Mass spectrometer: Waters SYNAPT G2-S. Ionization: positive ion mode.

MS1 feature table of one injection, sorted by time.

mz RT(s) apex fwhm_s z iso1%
574.346 206 1.1e3 33 - -
301.076 206 7.7e2 54 - -
525.234 206 6.9e2 49 - -
652.310 206 5.3e2 17 - -
739.351 206 4.7e2 34 - -
558.277 209 8.6e2 29 - -
719.340 209 7.5e2 41 - -
807.365 209 5.8e2 29 - -
752.352 209 4.6e2 49 - -
638.298 213 7.8e2 37 - -
624.325 213 5.9e2 41 - -
689.328 218 1.5e3 55 - -
594.313 218 1.4e3 29 - -
649.355 218 1.3e3 33 - -
136.931 218 9.3e2 94 - -
581.294 218 4.6e2 42 - -
677.343 221 1.1e3 37 - -
542.271 221 9.3e2 29 - -
701.325 221 6.1e2 25 - -
193.930 221 4.3e2 24 - -
548.276 226 6.4e2 24 - -
760.408 226 5.9e2 37 - -
642.284 230 8.1e2 41 - -
803.367 230 4.9e2 24 - -
779.360 230 4.6e2 57 - -
756.317 234 1.2e3 37 - -
777.380 234 8.1e2 54 - -
692.356 238 1.5e3 29 - -
721.358 238 7.0e2 17 - -
739.364 238 5.8e2 29 - -
649.298 238 5.1e2 36 - -
617.285 238 4.0e2 25 - -
683.816 242 8.3e2 20 - -
677.316 242 7.5e2 29 - -
245.186 242 5.3e2 86 - -
117.959 242 4.6e2 111 - -
114.971 246 8.0e2 135 - -
209.928 246 7.6e2 139 - -
220.112 246 4.2e2 50 - -
722.381 250 6.1e2 29 - -
749.356 250 4.7e2 32 - -
332.095 255 1.4e3 199 - -
619.268 255 6.3e2 41 - -
309.937 255 4.6e2 94 - -
532.277 258 4.3e2 29 - -
182.961 258 4.3e2 33 - -
124.956 258 4.1e2 89 - -
151.922 263 1.2e3 168 - -
661.354 267 8.0e2 29 - -
692.318 267 6.9e2 32 - -
805.402 267 4.6e2 40 - -
126.971 270 1.2e3 185 - -
666.300 270 1.1e3 20 - -
580.306 270 8.7e2 20 1 57
239.089 270 5.4e2 49 - -
749.380 270 4.5e2 37 - -
620.293 275 1.2e3 25 2 72
192.949 275 7.5e2 98 - -
791.359 275 5.6e2 45 - -
690.340 275 5.4e2 33 - -
193.931 275 4.9e2 57 - -
544.336 275 4.5e2 82 - -
631.279 275 3.6e2 33 - -
609.326 275 3.1e2 37 - -
609.303 279 1.4e3 17 - -
580.319 279 1.3e3 25 2 88
738.357 279 1.3e3 20 - -
172.977 279 6.6e2 140 - -
475.292 279 6.0e2 81 - -
125.986 283 9.6e2 165 - -
142.966 283 8.6e2 173 - -
184.885 283 5.6e2 98 - -
104.071 283 5.5e2 94 - -
657.311 283 4.2e2 22 - -
642.302 283 3.8e2 32 - -
191.940 287 9.3e2 157 - -
573.283 287 8.5e2 45 1 59
182.058 287 7.4e2 77 - -
748.375 287 6.9e2 29 - -
309.206 287 4.7e2 24 - -
321.676 287 4.5e2 24 - -
102.013 287 4.0e2 82 - -
208.944 292 1.2e3 156 - -
670.323 292 1.1e3 20 - -
274.092 292 1.0e3 136 - -
633.333 292 7.5e2 15 - -
671.317 292 7.1e2 29 - -
287.100 292 6.4e2 74 - -
213.123 292 6.3e2 37 - -
695.332 292 5.0e2 29 - -
793.387 292 3.1e2 25 - -
740.341 295 1.3e3 29 - -
693.382 295 9.3e2 25 - -
739.328 295 8.3e2 28 - -
292.101 295 4.0e2 37 - -
157.083 295 3.6e2 28 - -
656.340 295 3.5e2 37 - -
167.917 299 1.2e3 168 - -
616.356 299 1.1e3 37 - -
392.253 299 8.6e2 40 - -
